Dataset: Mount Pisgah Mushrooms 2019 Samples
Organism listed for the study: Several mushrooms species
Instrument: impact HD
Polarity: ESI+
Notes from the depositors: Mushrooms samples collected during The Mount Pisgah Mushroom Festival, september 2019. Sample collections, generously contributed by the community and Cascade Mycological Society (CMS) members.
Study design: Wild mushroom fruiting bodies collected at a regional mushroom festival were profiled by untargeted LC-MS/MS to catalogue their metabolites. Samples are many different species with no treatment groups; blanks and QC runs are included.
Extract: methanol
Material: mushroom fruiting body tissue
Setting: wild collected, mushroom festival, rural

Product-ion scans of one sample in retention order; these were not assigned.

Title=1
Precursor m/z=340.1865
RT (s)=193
      m/z   Abund %
===================
 185.0797       100
 276.1949        35
 322.2031        27
 110.0481        25
 295.1860        19
 144.1182        19
 186.0829        18
 126.0013        16
 318.1887        12
 340.1883        11
 120.0583        10
 156.0555         9
 127.0073         9
 266.1718         8
 193.1525         8
 170.0575         7
 229.1370         7
 332.2525         7
 235.1707         7
 143.0072         6
 187.0759         6
 277.1972         6
  70.0335         5
 278.2119         5
 295.6840         5
 175.0888         5
 262.0435         5
 219.0948         5
  95.0579         5
 294.1656         5
 126.1032         5
 321.2097         5
 112.0620         4
 323.2052         4
 230.0819         4
 161.0477         4

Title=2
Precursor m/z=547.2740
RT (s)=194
      m/z   Abund %
===================
 260.1360       100
 117.0302        60
 261.1099        31
 158.0975        28
  98.0343        14
 279.1443         9
 126.0315         7
 144.0790         6
 243.0963         6
 242.1250         6
  70.0357         5
 262.1135         5
  99.0180         4
 385.1882         4
 289.1295         4
 293.1969         3
 428.2162         3

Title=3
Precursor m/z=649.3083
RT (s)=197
      m/z   Abund %
===================
 260.1359       100
 117.0309        41
 243.0979        29
 362.1626        21
 649.3083        18
 530.2480        14
 261.1386        13
 385.1917         7
  70.0352         7
 344.1493         7
 357.1918         6
 363.1692         6
 126.0314         5
 255.0982         5
 622.0304         5
 531.2635         4
  98.0362         4
  99.0209         4
 646.3262         4
 118.0342         4
 646.3550         3
 144.0794         3
 244.1007         3

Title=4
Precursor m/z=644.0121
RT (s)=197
      m/z   Abund %
===================
 245.0611       100
 441.1620        42
 440.1617        39
 443.1515        21
 439.1598        21
 260.1357        15
 246.0667        11
 442.1646         8
 239.0438         6
 642.3223         6
 530.2445         5
 257.0528         5
 243.1023         5
 644.0115         5
 279.0587         5
 362.1553         5
 447.1639         4
 240.0484         4
 445.1717         4
 444.1535         4
 275.0658         4
 628.3357         4
 258.0617         4
 642.2646         4
 445.1314         3
 566.3476         3
 641.2794         3
 259.0680         3

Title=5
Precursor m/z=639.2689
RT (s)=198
      m/z   Abund %
===================
 439.1583       100
 275.0677        58
 257.0562        44
 239.0443        24
 440.1610        23
 276.0707         6
 258.0598         5
 441.1638         4

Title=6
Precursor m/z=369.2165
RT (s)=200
      m/z   Abund %
===================
 369.2160       100
 367.2004        54
 349.1873        14
 152.1228        12
 225.1804        11
 203.1258        11
 112.0880         9
 367.2488         9
 271.1879         9
 334.2343         9
 174.0308         8
 275.0628         7
 209.1088         7
 276.0631         6
 105.0452         6
 367.1512         6
 350.2052         6
 185.0772         5
 324.1807         5
 327.1580         5
 349.2340         5
 323.1645         5
 351.1747         5
 353.9506         5

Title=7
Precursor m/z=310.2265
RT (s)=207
      m/z   Abund %
===================
 292.2152       100
 310.2264        73
 138.1056        22
 293.2176        15
 264.2193         7
 274.2045         4
 264.1820         4
 139.1103         3

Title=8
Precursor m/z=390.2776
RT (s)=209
      m/z   Abund %
===================
 104.0449       100
  86.0312        22
 258.1611        20
 229.1053        12
 198.0918        10
 240.1397        10
 388.2444        10
 105.0469         9
 110.0388         8
 333.1616         8
 216.1026         8
 136.0410         7
 236.1037         7
 109.0740         7
 141.0363         7
 186.1305         7
  95.0588         7
 173.0970         7
 257.0310         7
 307.1791         7

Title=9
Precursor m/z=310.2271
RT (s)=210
      m/z   Abund %
===================
 292.2146       100
 310.2257        54
 264.2177        12
 293.2171        12
 192.1219        11
  80.0220         7
 290.2029         7
 120.0586         6
 308.2044         5
  94.0385         5
 131.0621         4
 110.0449         4
 145.0812         4
 274.2010         4
 194.1376         4
 140.0868         3
 164.1252         3

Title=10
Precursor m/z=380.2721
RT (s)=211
      m/z   Abund %
===================
 380.2722       100
 182.1356        29
 362.2609        24
 180.1553        18
 363.2609         9
 344.2480         7
 360.2433         7
  95.0583         6
 278.1643         4
  96.0536         4
  70.0351         4
 206.1741         4
 378.2535         3
 190.1413         3
 260.1468         3
 276.1515         3
 142.1006         3
 155.0831         3
 181.1583         3
 183.1407         3
 130.0989         3
 345.2520         3
 320.2422         2
 234.1608         2
 137.0734         2
 204.1607         2
 361.2512         2
 120.0581         2
 275.1850         2
 145.0794         2
 162.1101         2
 364.2666         2
 342.2319         2
 140.1243         2
 148.0881         2
 205.1380         2

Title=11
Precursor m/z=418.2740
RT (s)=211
      m/z   Abund %
===================
 132.0436       100
  86.0332        34
 293.2007        11
 135.0944         9
  70.0351         8
 286.1564         8
 166.0634         8
 109.0749         7
 155.0915         7
 284.1553         7
 261.1075         7
 130.0245         7
 104.0444         7
 231.0760         7
 380.2216         7
 268.1191         6
 136.0425         6
 416.2817         6
 398.2835         6
 416.2523         6
 120.0559         5
 240.1452         5
 112.0855         5
 198.1041         5
 335.2090         5
  95.0610         5
 144.0585         5
 240.1058         5
 416.3394         5
  91.0267         5
 173.0989         5
 178.0679         5

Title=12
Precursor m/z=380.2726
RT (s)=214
      m/z   Abund %
===================
 380.2715       100
 180.1559        66
 362.2605        33
 364.2754        21
 344.2490        18
 363.2646         8
 181.1594         8
 278.1618         7
 260.1511         6
 210.1327         3
 182.1365         3
 345.2528         3
 139.0904         3
 316.2509         2
  96.0546         2
 360.2502         2
